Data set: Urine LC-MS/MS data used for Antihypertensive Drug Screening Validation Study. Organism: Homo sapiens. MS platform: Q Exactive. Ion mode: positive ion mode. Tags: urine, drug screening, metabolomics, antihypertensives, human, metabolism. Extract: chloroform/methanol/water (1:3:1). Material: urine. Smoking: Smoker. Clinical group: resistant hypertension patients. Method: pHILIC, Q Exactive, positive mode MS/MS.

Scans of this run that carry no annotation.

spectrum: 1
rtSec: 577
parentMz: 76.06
mz: [58.065, 59.073]
rel: [100, 60]

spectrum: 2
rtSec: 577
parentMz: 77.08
mz: [59.069, 60.077, 77.079, 60.070]
rel: [100, 67, 30, 8]

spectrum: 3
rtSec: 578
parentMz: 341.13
mz: [148.075, 133.052, 213.078, 120.080, 141.018, 85.029, 324.106, 95.013, 144.082]
rel: [100, 37, 13, 9, 8, 7, 6, 4, 3]

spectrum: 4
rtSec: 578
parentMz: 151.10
mz: [76.076, 58.066, 59.073]
rel: [100, 33, 27]

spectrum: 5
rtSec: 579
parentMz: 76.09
mz: [58.065, 59.073]
rel: [100, 59]

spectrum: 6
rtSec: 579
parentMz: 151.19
mz: [76.076, 58.066, 59.073]
rel: [100, 28, 24]

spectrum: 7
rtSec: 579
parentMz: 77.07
mz: [59.069, 60.077]
rel: [100, 68]

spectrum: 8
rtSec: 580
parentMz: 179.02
mz: [156.007, 58.066, 59.073, 162.065]
rel: [100, 45, 4, 3]

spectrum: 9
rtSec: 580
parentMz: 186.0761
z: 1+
mz: [122.060, 186.076, 109.053, 138.055, 150.055, 168.066, 80.049, 96.044, 125.047, 110.060]
rel: [100, 50, 26, 25, 15, 14, 10, 9, 9, 7]

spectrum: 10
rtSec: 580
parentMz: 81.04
mz: [54.034, 53.998]
rel: [100, 38]

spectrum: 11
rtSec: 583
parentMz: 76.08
mz: [58.065, 59.073]
rel: [100, 59]

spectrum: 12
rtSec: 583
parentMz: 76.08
mz: [58.065, 59.073]
rel: [100, 59]

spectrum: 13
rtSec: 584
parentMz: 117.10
mz: [76.076, 58.065, 59.073]
rel: [100, 93, 51]

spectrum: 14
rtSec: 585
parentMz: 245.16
mz: [70.065, 245.159, 71.061, 158.081, 116.071, 115.087, 175.107, 58.066, 157.098, 214.120]
rel: [100, 79, 42, 26, 18, 17, 16, 14, 13, 11]

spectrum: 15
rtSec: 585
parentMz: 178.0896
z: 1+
mz: [161.063, 55.055, 101.060, 61.011, 59.049, 137.045, 83.049, 178.086]
rel: [100, 63, 59, 44, 20, 19, 14, 4]

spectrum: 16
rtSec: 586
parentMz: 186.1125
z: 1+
mz: [122.060, 138.055, 186.111, 109.053, 168.066, 150.055, 80.049, 125.047, 67.054, 96.044]
rel: [100, 29, 28, 27, 17, 15, 13, 10, 9, 9]

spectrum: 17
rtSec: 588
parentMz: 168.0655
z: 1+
mz: [168.066, 96.044, 95.060, 73.028, 122.060, 89.059, 150.055, 68.050, 112.051, 126.077]
rel: [100, 56, 10, 10, 5, 4, 4, 4, 2, 2]

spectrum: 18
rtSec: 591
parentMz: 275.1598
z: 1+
mz: [85.029, 275.162, 157.049, 234.078, 60.081, 132.065, 114.055, 125.071, 216.086, 57.034]
rel: [100, 40, 23, 8, 6, 5, 5, 5, 5, 3]

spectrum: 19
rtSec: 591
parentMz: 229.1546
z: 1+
mz: [229.153, 70.065, 142.087, 58.066, 96.081, 60.081, 114.055, 68.050, 114.091, 59.073]
rel: [100, 57, 26, 10, 7, 6, 6, 3, 3, 2]

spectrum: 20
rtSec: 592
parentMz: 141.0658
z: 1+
mz: [81.045, 123.055, 95.060, 141.065, 68.050, 112.087]
rel: [100, 89, 66, 23, 7, 4]

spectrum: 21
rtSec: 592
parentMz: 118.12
mz: [58.066, 59.073, 72.081]
rel: [100, 62, 4]

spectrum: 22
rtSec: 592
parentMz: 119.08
mz: [59.069, 58.066, 60.077, 59.073, 59.062, 73.084]
rel: [100, 68, 66, 41, 13, 4]

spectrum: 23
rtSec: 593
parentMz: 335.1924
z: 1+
mz: [118.086, 58.066, 59.073, 72.081]
rel: [100, 21, 11, 3]

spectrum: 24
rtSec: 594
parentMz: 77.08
mz: [59.069, 60.077, 77.079]
rel: [100, 64, 30]

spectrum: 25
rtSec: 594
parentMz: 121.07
mz: [61.040, 59.069, 121.068, 58.065, 104.066, 103.058]
rel: [100, 44, 24, 18, 4, 4]

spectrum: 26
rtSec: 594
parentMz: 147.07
mz: [64.927, 123.965, 129.065, 105.954, 83.049, 86.060, 84.044]
rel: [100, 93, 5, 5, 5, 4, 3]

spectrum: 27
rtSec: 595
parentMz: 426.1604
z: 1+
mz: [186.076, 144.065, 138.055, 126.055, 96.044, 84.044, 204.086, 98.060, 168.065, 60.045]
rel: [100, 90, 78, 76, 65, 62, 56, 41, 26, 24]

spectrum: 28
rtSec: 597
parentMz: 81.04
mz: [54.034, 53.998]
rel: [100, 31]

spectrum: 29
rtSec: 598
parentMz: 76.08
mz: [58.065, 59.073]
rel: [100, 58]

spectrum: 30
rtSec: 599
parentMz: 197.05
mz: [136.036, 155.056, 92.047]
rel: [100, 13, 10]

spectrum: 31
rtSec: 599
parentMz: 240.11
mz: [223.069, 141.018, 152.080, 159.028, 95.013, 197.090, 198.085]
rel: [100, 19, 17, 13, 12, 8, 3]

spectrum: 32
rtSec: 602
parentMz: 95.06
mz: [53.998, 54.034, 95.060]
rel: [100, 59, 31]

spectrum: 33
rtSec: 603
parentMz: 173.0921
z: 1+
mz: [95.060, 173.092, 81.045, 137.072, 109.076, 155.082, 82.053, 86.096, 125.070, 68.050]
rel: [100, 95, 72, 46, 40, 34, 14, 12, 11, 11]

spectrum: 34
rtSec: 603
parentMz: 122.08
mz: [61.040, 62.043, 62.037]
rel: [100, 57, 35]

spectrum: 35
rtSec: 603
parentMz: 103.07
mz: [61.040, 62.043, 62.037]
rel: [100, 50, 32]

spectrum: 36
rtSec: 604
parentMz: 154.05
mz: [154.050, 109.053, 96.044, 80.049, 136.039, 95.060, 141.042, 126.055, 81.034, 100.946]
rel: [100, 26, 11, 10, 4, 3, 3, 3, 3, 2]

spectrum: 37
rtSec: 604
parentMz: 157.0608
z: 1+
mz: [111.055, 82.053, 157.061, 83.061, 81.045]
rel: [100, 44, 34, 31, 6]

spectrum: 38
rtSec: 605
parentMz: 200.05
mz: [56.965, 135.008, 116.997, 177.030, 159.030, 153.018, 182.076, 158.025, 85.029, 84.081]
rel: [100, 94, 33, 25, 19, 18, 16, 15, 13, 4]

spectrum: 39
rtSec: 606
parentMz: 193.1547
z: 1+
mz: [118.086, 59.049, 58.066, 59.073, 80.049, 76.076]
rel: [100, 22, 17, 16, 14, 3]

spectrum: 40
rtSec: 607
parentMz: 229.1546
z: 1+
mz: [229.153, 70.065, 142.087, 58.065, 96.081, 97.048, 60.081, 96.044, 114.055, 68.050]
rel: [100, 62, 28, 9, 7, 6, 4, 4, 4, 2]

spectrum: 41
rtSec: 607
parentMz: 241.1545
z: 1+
mz: [241.153, 58.066, 84.081, 70.065, 196.096, 128.107, 56.965, 177.029, 135.008, 168.101]
rel: [100, 30, 16, 6, 6, 3, 2, 2, 2, 2]

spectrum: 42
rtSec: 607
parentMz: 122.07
mz: [61.040, 62.043, 62.037]
rel: [100, 58, 39]

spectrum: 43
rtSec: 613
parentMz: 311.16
mz: [138.055, 110.060, 94.065, 96.044]
rel: [100, 12, 12, 3]

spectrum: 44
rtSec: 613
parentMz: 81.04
mz: [54.034, 53.998]
rel: [100, 35]

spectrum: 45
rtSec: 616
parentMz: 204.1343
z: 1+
mz: [204.136, 71.049, 71.061, 158.128, 85.029, 57.045, 134.081, 70.065, 117.055, 99.044]
rel: [100, 39, 33, 29, 22, 13, 11, 4, 4, 3]

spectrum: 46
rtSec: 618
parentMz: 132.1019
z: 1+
mz: [87.044, 132.103, 114.091, 69.034, 71.049]
rel: [100, 51, 32, 12, 5]

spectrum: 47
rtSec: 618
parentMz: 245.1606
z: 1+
mz: [70.065, 58.065, 71.061, 158.081, 60.081, 100.075, 116.071, 114.055, 71.049, 157.098]
rel: [100, 21, 20, 15, 12, 12, 11, 9, 9, 8]

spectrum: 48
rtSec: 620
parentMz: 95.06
mz: [53.998, 95.060, 54.034, 68.050]
rel: [100, 64, 64, 14]

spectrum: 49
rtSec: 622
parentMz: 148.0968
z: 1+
mz: [87.044, 148.097, 58.065, 62.060, 84.081, 102.091, 87.063, 64.927, 59.073, 123.965]
rel: [100, 89, 41, 38, 21, 16, 14, 10, 6, 5]

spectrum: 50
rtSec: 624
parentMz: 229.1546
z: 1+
mz: [229.153, 70.065, 142.086, 58.066, 96.081, 60.081, 114.055, 132.065, 68.050, 114.091]
rel: [100, 79, 26, 10, 7, 5, 5, 3, 2, 2]

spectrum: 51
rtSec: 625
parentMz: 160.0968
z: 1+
mz: [160.097, 88.075, 58.065, 70.065, 114.091, 102.055, 100.076, 142.086, 82.064]
rel: [100, 20, 12, 8, 4, 2, 2, 1, 1]

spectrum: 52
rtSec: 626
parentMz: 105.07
mz: [59.069, 58.066]
rel: [100, 30]

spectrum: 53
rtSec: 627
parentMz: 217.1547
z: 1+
mz: [84.081, 217.153, 130.087, 175.145, 67.054, 130.123, 56.050, 199.145, 85.065, 126.091]
rel: [100, 98, 11, 10, 9, 7, 5, 4, 4, 3]

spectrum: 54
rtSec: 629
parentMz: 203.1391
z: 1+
mz: [100.075, 203.138, 126.092, 72.045, 98.060, 58.065, 125.107, 186.113, 185.129]
rel: [100, 43, 11, 8, 6, 5, 3, 3, 3]

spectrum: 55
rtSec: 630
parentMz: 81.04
mz: [54.034, 53.998]
rel: [100, 21]

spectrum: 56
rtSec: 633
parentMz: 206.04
mz: [132.044, 178.050, 189.074, 119.068, 147.063, 104.049, 53.039, 116.058]
rel: [100, 97, 28, 15, 14, 13, 4, 4]

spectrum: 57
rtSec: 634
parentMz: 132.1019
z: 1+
mz: [87.044, 132.101, 114.091, 86.096, 69.033]
rel: [100, 59, 33, 11, 8]

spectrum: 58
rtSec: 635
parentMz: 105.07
mz: [59.069, 58.065]
rel: [100, 37]

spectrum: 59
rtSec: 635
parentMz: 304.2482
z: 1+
mz: [111.116, 69.070, 199.169, 55.055, 53.003, 85.029, 83.086]
rel: [100, 68, 12, 10, 7, 4, 3]

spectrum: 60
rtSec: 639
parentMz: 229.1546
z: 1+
mz: [229.153, 70.065, 142.087, 96.081, 58.065, 60.081, 114.055, 68.050]
rel: [100, 76, 26, 9, 9, 5, 4, 3]

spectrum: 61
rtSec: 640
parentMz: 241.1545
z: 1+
mz: [241.153, 58.065, 84.081, 70.065, 196.096, 128.107, 168.101, 98.096, 144.101]
rel: [100, 30, 15, 7, 5, 4, 2, 1, 1]

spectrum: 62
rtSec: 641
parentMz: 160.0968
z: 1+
mz: [160.097, 88.075, 58.066, 104.070, 124.087, 100.075, 114.066, 126.092, 125.108, 115.051]
rel: [100, 16, 12, 7, 7, 6, 3, 2, 2, 1]

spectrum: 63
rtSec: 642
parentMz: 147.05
mz: [64.927, 123.965, 61.011, 86.060, 105.954, 87.044]
rel: [100, 91, 12, 9, 5, 4]

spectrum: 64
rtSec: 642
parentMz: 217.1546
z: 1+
mz: [217.153, 84.080, 130.087, 175.143, 67.055, 130.122, 56.050, 85.065, 199.145, 86.096]
rel: [100, 86, 12, 9, 8, 6, 6, 5, 4, 3]

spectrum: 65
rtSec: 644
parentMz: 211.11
mz: [211.106, 166.083, 98.984, 170.093, 96.068, 150.090, 59.049, 68.050, 153.065]
rel: [100, 91, 18, 15, 5, 4, 3, 3, 3]

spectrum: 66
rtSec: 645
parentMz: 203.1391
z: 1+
mz: [100.076, 203.138, 126.092, 72.045, 98.060, 58.065, 125.106]
rel: [100, 40, 12, 9, 6, 6, 3]

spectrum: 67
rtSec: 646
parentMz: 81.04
mz: [54.034, 53.998, 74.004, 75.874]
rel: [100, 34, 3, 3]

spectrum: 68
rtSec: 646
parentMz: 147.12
mz: [123.965, 64.928, 61.011, 87.044, 119.016, 147.121, 73.011, 105.954]
rel: [100, 97, 40, 9, 8, 8, 7, 5]

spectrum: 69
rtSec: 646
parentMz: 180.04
mz: [56.965, 107.073, 116.002, 105.033, 80.050, 97.992, 134.012, 55.055, 77.006]
rel: [100, 18, 13, 10, 7, 6, 5, 4, 4]

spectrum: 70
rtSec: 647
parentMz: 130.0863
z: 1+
mz: [70.065, 130.086, 84.081, 57.045, 60.045]
rel: [100, 25, 12, 4, 3]

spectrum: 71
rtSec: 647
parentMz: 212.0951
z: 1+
mz: [212.096, 58.065, 123.011, 72.081, 90.091, 168.068, 88.075, 59.050, 53.002, 141.021]
rel: [100, 14, 12, 11, 7, 4, 4, 2, 2, 1]

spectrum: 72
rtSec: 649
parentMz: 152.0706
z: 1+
mz: [152.071, 107.073, 134.060, 92.050, 88.039, 106.065, 110.060]
rel: [100, 64, 11, 8, 5, 5, 4]

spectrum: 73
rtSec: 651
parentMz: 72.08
mz: [72.081, 55.055, 57.058, 56.050, 53.039]
rel: [100, 89, 38, 9, 4]

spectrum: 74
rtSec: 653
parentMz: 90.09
mz: [72.081, 90.091, 70.065]
rel: [100, 53, 10]

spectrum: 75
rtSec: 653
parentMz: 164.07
mz: [147.048, 61.011, 119.016, 87.044, 73.010, 101.006, 100.024, 118.035, 69.033]
rel: [100, 63, 28, 23, 11, 7, 7, 5, 4]

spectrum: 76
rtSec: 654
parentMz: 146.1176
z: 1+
mz: [146.117, 87.044, 101.060, 55.054, 60.081, 84.081, 62.929, 128.107, 90.055, 59.049]
rel: [100, 62, 31, 31, 23, 19, 12, 10, 8, 8]

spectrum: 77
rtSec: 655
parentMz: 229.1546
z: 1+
mz: [229.153, 70.065, 142.087, 58.065, 96.081, 60.081, 114.055, 114.091, 68.050]
rel: [100, 55, 24, 7, 5, 5, 4, 3, 2]

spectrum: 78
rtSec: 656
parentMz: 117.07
mz: [71.069, 70.065, 117.074, 100.112]
rel: [100, 26, 19, 3]

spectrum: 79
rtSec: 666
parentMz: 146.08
mz: [87.044, 60.081, 58.065]
rel: [100, 43, 4]

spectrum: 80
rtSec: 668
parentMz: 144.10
mz: [58.066, 144.101, 59.073]
rel: [100, 75, 36]

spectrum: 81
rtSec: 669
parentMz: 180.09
mz: [56.965, 180.089, 116.002, 97.991, 105.034, 138.066, 134.012]
rel: [100, 37, 15, 10, 8, 7, 6]

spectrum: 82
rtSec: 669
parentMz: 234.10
mz: [187.883, 210.900, 62.929, 198.077, 144.993, 55.018, 216.086, 170.082]
rel: [100, 60, 37, 26, 9, 8, 7, 5]

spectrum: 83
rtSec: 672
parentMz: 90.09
mz: [72.081, 90.091, 70.065]
rel: [100, 47, 10]

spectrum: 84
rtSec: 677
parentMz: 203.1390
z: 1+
mz: [84.081, 203.138, 98.096, 143.119, 130.087, 161.128, 70.065, 67.055, 56.050, 126.092]
rel: [100, 71, 54, 23, 15, 13, 12, 6, 4, 4]

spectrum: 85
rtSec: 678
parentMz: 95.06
mz: [53.998, 54.034, 95.060, 68.050]
rel: [100, 57, 52, 7]

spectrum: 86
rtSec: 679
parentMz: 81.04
mz: [54.034, 53.998, 53.039, 58.904]
rel: [100, 32, 6, 3]

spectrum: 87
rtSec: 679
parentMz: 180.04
mz: [56.965, 116.002, 97.991, 105.034, 138.066, 134.012, 156.078]
rel: [100, 17, 13, 11, 6, 5, 4]

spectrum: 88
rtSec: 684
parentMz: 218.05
mz: [154.032, 112.022, 218.048, 200.037, 126.038, 100.021, 85.011, 84.081, 200.129, 58.995]
rel: [100, 45, 16, 10, 10, 7, 7, 6, 6, 6]

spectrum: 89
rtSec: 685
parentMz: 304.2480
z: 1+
mz: [111.116, 69.070, 199.168, 55.055, 53.003]
rel: [100, 67, 12, 9, 5]

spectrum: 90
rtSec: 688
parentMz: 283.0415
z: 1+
mz: [162.022, 116.016, 74.006, 74.024, 120.995, 164.038, 120.011, 68.050, 122.027, 283.042]
rel: [100, 25, 23, 19, 17, 17, 17, 16, 10, 8]

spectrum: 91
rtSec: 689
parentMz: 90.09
mz: [72.080, 90.091, 70.065]
rel: [100, 50, 11]

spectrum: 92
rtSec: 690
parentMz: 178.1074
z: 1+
mz: [178.108, 102.091, 60.081, 58.065, 119.034, 73.028, 59.073, 132.101, 101.023, 55.018]
rel: [100, 25, 16, 14, 11, 11, 8, 4, 1, 1]

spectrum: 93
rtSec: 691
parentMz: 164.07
mz: [100.024, 118.035, 123.040, 141.051, 118.086, 164.070, 82.014]
rel: [100, 69, 14, 11, 8, 7, 7]

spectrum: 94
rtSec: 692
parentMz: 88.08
mz: [70.065, 71.049, 57.045, 60.081, 53.039]
rel: [100, 4, 4, 3, 3]

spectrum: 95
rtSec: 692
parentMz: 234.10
mz: [187.883, 210.900, 62.929, 144.993, 84.044, 85.084, 112.074, 169.872, 84.081]
rel: [100, 53, 39, 14, 7, 4, 4, 4, 3]

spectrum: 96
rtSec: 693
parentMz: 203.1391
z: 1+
mz: [84.081, 203.138, 98.096, 143.117, 130.087, 70.065, 161.128, 67.055, 56.050, 85.064]
rel: [100, 73, 57, 21, 15, 11, 10, 7, 6, 4]

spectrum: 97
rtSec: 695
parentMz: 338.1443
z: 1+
mz: [127.075, 85.065, 81.070, 109.064, 79.054, 67.054, 141.018, 284.202]
rel: [100, 42, 31, 16, 9, 8, 5, 3]

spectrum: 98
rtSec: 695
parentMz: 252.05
mz: [88.039, 130.050, 84.044, 56.050, 98.984, 101.060, 60.045]
rel: [100, 86, 28, 27, 23, 6, 3]

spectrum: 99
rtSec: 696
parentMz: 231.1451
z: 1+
mz: [231.143, 84.081, 127.086, 109.077, 126.102, 130.087, 144.113, 86.096, 214.117, 67.055]
rel: [100, 100, 25, 12, 12, 9, 9, 8, 7, 7]

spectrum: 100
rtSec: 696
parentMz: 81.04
mz: [54.034, 53.998]
rel: [100, 25]
